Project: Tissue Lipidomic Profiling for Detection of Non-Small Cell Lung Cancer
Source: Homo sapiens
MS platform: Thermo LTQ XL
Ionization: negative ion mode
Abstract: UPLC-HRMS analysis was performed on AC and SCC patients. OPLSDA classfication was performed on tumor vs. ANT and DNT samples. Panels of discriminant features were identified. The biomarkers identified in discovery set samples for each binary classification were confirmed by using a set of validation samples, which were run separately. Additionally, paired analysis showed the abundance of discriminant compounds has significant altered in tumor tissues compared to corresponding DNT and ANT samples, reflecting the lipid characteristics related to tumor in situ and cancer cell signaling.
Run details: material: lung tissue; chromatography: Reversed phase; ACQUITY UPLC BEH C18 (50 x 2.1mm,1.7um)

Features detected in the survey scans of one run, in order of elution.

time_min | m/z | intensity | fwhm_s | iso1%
3.29 | 143.0239 | 1.5e5 | 21 | -
3.32 | 248.0822 | 8.5e5 | 26 | -
3.32 | 158.9744 | 6.6e5 | 25 | -
3.32 | 844.5711 | 4.8e5 | 26 | 46
3.32 | 459.3269 | 3.9e5 | 18 | 40
3.32 | 178.8581 | 3.7e5 | 40 | -
3.32 | 495.3015 | 3.1e5 | 10 | -
3.32 | 174.8600 | 3.0e5 | 39 | -
3.32 | 212.8490 | 3.0e5 | 41 | -
3.32 | 562.3877 | 2.4e5 | 15 | -
3.32 | 840.5423 | 2.4e5 | 21 | -
3.32 | 260.0581 | 2.0e5 | 39 | -
3.32 | 145.0508 | 2.0e5 | 34 | -
3.32 | 136.0334 | 1.8e5 | 28 | -
3.32 | 206.8502 | 1.7e5 | 30 | -
3.32 | 104.0339 | 1.3e5 | 61 | -
3.32 | 204.9564 | 1.2e5 | 19 | -
3.34 | 741.4724 | 1.1e6 | 13 | 41
3.34 | 842.5562 | 7.7e5 | 28 | 56
3.34 | 536.3726 | 6.6e5 | 11 | 42
3.34 | 295.0646 | 6.3e5 | 62 | -
3.34 | 862.5817 | 4.8e5 | 23 | 43
3.34 | 180.8587 | 4.5e5 | 40 | -
3.34 | 658.4906 | 3.3e5 | 25 | 46
3.34 | 235.0626 | 3.2e5 | 19 | -
3.34 | 713.4774 | 2.6e5 | 7 | -
3.34 | 123.0187 | 2.0e5 | 17 | -
3.34 | 741.5079 | 1.8e5 | 7 | -
3.34 | 200.0458 | 1.4e5 | 13 | -
3.34 | 677.4347 | 1.4e5 | 5 | -
3.34 | 453.3957 | 1.3e5 | 7 | -
3.36 | 593.4071 | 3.5e5 | 11 | 39
3.36 | 136.8619 | 1.9e5 | 10 | -
3.36 | 182.0462 | 1.4e5 | 28 | -
3.36 | 208.8481 | 1.3e5 | 33 | -
3.38 | 290.0689 | 6.5e5 | 45 | -
3.38 | 583.3772 | 3.6e5 | 8 | -
3.38 | 739.4929 | 1.9e5 | 10 | -
3.38 | 289.0728 | 1.8e5 | 34 | -
3.38 | 656.4753 | 1.6e5 | 12 | -
3.38 | 341.3063 | 1.4e5 | 5 | -
3.38 | 171.0191 | 1.2e5 | 49 | -
3.38 | 774.4950 | 1.1e5 | 10 | -
3.38 | 208.0621 | 1.1e5 | 27 | -
3.40 | 411.3846 | 4.8e5 | 8 | -
3.40 | 885.6347 | 1.6e5 | 10 | -
3.42 | 491.3415 | 6.3e5 | 10 | -
3.42 | 308.9843 | 3.5e5 | 38 | -
3.42 | 849.5148 | 2.1e5 | 33 | 84
3.42 | 189.0074 | 1.2e5 | 63 | -
3.42 | 131.0701 | 1.1e5 | 68 | -
3.43 | 875.5301 | 6.7e5 | 26 | 47
3.43 | 877.5448 | 6.1e5 | 22 | 45
3.43 | 177.8591 | 3.6e5 | 39 | -
3.43 | 483.3501 | 1.7e5 | 7 | -
3.43 | 120.0190 | 1.7e5 | 91 | -
3.43 | 110.0234 | 1.2e5 | 47 | -
3.43 | 152.0342 | 1.1e5 | 26 | -
3.43 | 224.0573 | 1.1e5 | 11 | -
3.43 | 115.0387 | 9.7e4 | 92 | -
3.43 | 236.0573 | 8.7e4 | 27 | -
3.47 | 174.8281 | 1.1e5 | 17 | -
3.47 | 757.5239 | 1.1e5 | 16 | -
3.47 | 123.0075 | 7.2e4 | 93 | -
3.50 | 860.5668 | 5.2e5 | 22 | 51
3.50 | 122.0347 | 3.5e5 | 36 | -
3.50 | 480.3599 | 3.0e5 | 14 | -
3.50 | 221.0463 | 1.2e5 | 69 | -
3.52 | 432.3611 | 6.2e5 | 13 | 34
3.52 | 136.8905 | 1.4e5 | 25 | -
3.52 | 214.8459 | 1.0e5 | 23 | -
3.52 | 126.0184 | 8.1e4 | 41 | -
3.54 | 691.5041 | 4.2e5 | 9 | -
3.54 | 626.5121 | 3.5e5 | 9 | 50
3.54 | 579.3906 | 1.3e5 | 15 | -
3.54 | 198.0666 | 9.0e4 | 22 | -
3.54 | 296.0683 | 8.1e4 | 7 | -
3.56 | 479.3567 | 7.7e5 | 15 | -
3.56 | 802.5258 | 4.5e5 | 32 | -
3.56 | 884.5678 | 1.8e5 | 11 | -
3.56 | 515.4075 | 1.4e5 | 13 | -
3.56 | 623.4174 | 1.4e5 | 10 | -
3.56 | 498.4166 | 1.3e5 | 8 | -
3.56 | 151.0502 | 9.5e4 | 18 | -
3.56 | 249.0419 | 7.9e4 | 27 | -
3.58 | 856.5358 | 1.2e5 | 7 | -
3.58 | 488.3880 | 1.1e5 | 6 | -
3.58 | 299.9191 | 1.0e5 | 43 | -
3.58 | 154.0400 | 1.0e5 | 93 | -
3.58 | 165.0296 | 8.8e4 | 11 | -
3.58 | 158.0713 | 8.0e4 | 82 | -
3.58 | 206.0464 | 7.7e4 | 31 | -
3.58 | 226.0365 | 7.7e4 | 87 | -
3.58 | 169.0861 | 7.5e4 | 88 | -
3.60 | 899.5308 | 5.9e5 | 9 | 41
3.60 | 800.5090 | 4.3e5 | 18 | 49
3.60 | 694.4677 | 3.2e5 | 11 | 50
3.60 | 500.3782 | 2.7e5 | 7 | -
3.60 | 239.0282 | 2.7e5 | 47 | -
3.60 | 519.3822 | 1.3e5 | 7 | -
3.60 | 184.0619 | 1.1e5 | 40 | -
3.61 | 717.5199 | 9.3e5 | 13 | 43
3.61 | 901.5452 | 6.1e5 | 14 | 51
3.61 | 868.5237 | 3.0e5 | 10 | -
3.61 | 207.0406 | 7.8e4 | 15 | -
3.61 | 136.0392 | 7.5e4 | 32 | -
3.65 | 636.4623 | 3.3e5 | 13 | 49
3.65 | 886.5825 | 2.1e5 | 24 | 42
3.65 | 868.5713 | 1.7e5 | 60 | 56
3.65 | 824.5096 | 1.3e5 | 12 | -
3.65 | 229.0250 | 9.8e4 | 87 | -
3.65 | 117.0544 | 7.7e4 | 83 | -
3.65 | 198.0777 | 6.9e4 | 16 | -
3.68 | 608.3939 | 2.2e5 | 20 | -
3.68 | 610.4464 | 2.2e5 | 13 | -
3.68 | 720.4828 | 1.2e5 | 25 | -
3.68 | 117.0192 | 9.1e4 | 17 | -
3.68 | 166.0401 | 8.7e4 | 93 | -
3.72 | 1159.6206 | 1.8e5 | 12 | 58
3.72 | 879.5044 | 1.2e5 | 17 | -
3.72 | 319.2279 | 9.0e4 | 77 | -
3.73 | 546.3931 | 2.6e5 | 16 | -
3.73 | 520.3774 | 2.4e5 | 16 | 32
3.73 | 191.1070 | 1.2e5 | 94 | -
3.75 | 717.4724 | 3.4e5 | 16 | 47
3.75 | 637.4325 | 3.0e5 | 10 | 47
3.75 | 149.0458 | 1.1e5 | 95 | -
3.77 | 662.4779 | 9.5e4 | 9 | -
3.77 | 828.5764 | 7.7e4 | 9 | -
3.79 | 736.4932 | 2.5e5 | 11 | 47
3.79 | 794.5568 | 8.3e4 | 7 | -
3.79 | 560.4355 | 8.1e4 | 13 | -
3.81 | 738.5089 | 4.5e5 | 11 | 40
3.81 | 493.3901 | 7.8e4 | 9 | -
3.81 | 854.5918 | 7.5e4 | 7 | -
3.85 | 820.5707 | 5.2e5 | 15 | 42
3.85 | 792.4932 | 3.2e5 | 17 | -
3.85 | 779.5560 | 2.5e5 | 11 | 47
3.85 | 106.0397 | 2.0e5 | 92 | -
3.85 | 136.0504 | 1.8e5 | 94 | -
3.85 | 571.4028 | 1.6e5 | 11 | -
3.85 | 1123.6778 | 1.6e5 | 14 | 67
3.85 | 830.5561 | 7.9e4 | 28 | -
3.88 | 381.3375 | 7.5e5 | 13 | 28
3.88 | 355.3220 | 6.3e5 | 11 | 20
3.88 | 195.0404 | 3.8e5 | 198 | -
3.88 | 765.5281 | 2.0e5 | 27 | -
3.88 | 162.9814 | 1.5e5 | 76 | -
3.88 | 572.4076 | 1.1e5 | 13 | -
3.88 | 135.0551 | 1.0e5 | 92 | -
3.88 | 545.3868 | 8.8e4 | 11 | -
3.88 | 236.0287 | 8.0e4 | 15 | -
3.88 | 827.5278 | 7.5e4 | 25 | -
3.88 | 439.0864 | 7.1e4 | 23 | -
3.91 | 819.5595 | 3.7e5 | 26 | -
3.91 | 109.0393 | 3.6e5 | 94 | -
3.91 | 923.5063 | 2.3e5 | 13 | 54
3.91 | 113.9876 | 1.9e5 | 90 | -
3.91 | 196.9097 | 7.6e4 | 51 | -
3.91 | 930.5235 | 6.9e4 | 8 | -
3.93 | 446.3767 | 1.3e6 | 8 | 29
3.93 | 753.4571 | 4.3e5 | 11 | 38
3.93 | 604.4623 | 3.4e5 | 19 | 36
3.93 | 854.4991 | 1.7e5 | 9 | -
3.93 | 519.4054 | 1.5e5 | 8 | -
3.93 | 1085.6038 | 1.2e5 | 15 | 59
3.93 | 239.0585 | 1.2e5 | 15 | -
3.93 | 915.5252 | 1.1e5 | 20 | -
3.93 | 828.5396 | 1.0e5 | 49 | -
3.93 | 887.5858 | 7.6e4 | 7 | -
3.93 | 505.4266 | 7.5e4 | 47 | -
3.95 | 1149.6918 | 2.0e5 | 13 | 54
3.95 | 225.0413 | 7.3e4 | 66 | -
3.95 | 594.4822 | 7.1e4 | 32 | -
3.97 | 469.0213 | 3.5e5 | 63 | -
3.97 | 493.3724 | 2.5e5 | 13 | 38
3.97 | 1135.6200 | 2.4e5 | 11 | 63
3.97 | 567.4631 | 1.2e5 | 21 | -
3.97 | 228.7983 | 1.1e5 | 66 | -
3.97 | 165.0402 | 8.7e4 | 15 | -
3.97 | 752.4885 | 8.0e4 | 8 | -
3.99 | 705.5195 | 3.0e5 | 11 | 47
3.99 | 555.4426 | 2.2e5 | 39 | 34
3.99 | 826.5247 | 1.4e5 | 37 | -
3.99 | 118.9912 | 1.0e5 | 59 | -
4.01 | 156.0556 | 2.0e5 | 143 | -
4.01 | 590.4463 | 1.4e5 | 18 | -
4.01 | 117.0187 | 7.6e4 | 30 | -
4.01 | 118.0285 | 7.5e4 | 78 | -
4.03 | 846.5863 | 4.3e5 | 12 | 46
4.03 | 655.4221 | 2.9e5 | 9 | 41
4.03 | 144.0555 | 2.7e5 | 100 | -
4.03 | 776.4995 | 1.7e5 | 13 | 44
4.03 | 878.5491 | 8.8e4 | 32 | -
4.03 | 829.4880 | 8.5e4 | 17 | -
4.03 | 758.5340 | 8.2e4 | 37 | -
4.03 | 220.0622 | 7.4e4 | 32 | -
4.06 | 316.7392 | 5.4e5 | 48 | -
4.06 | 318.7374 | 2.4e5 | 44 | -
4.06 | 210.0303 | 7.6e4 | 29 | -
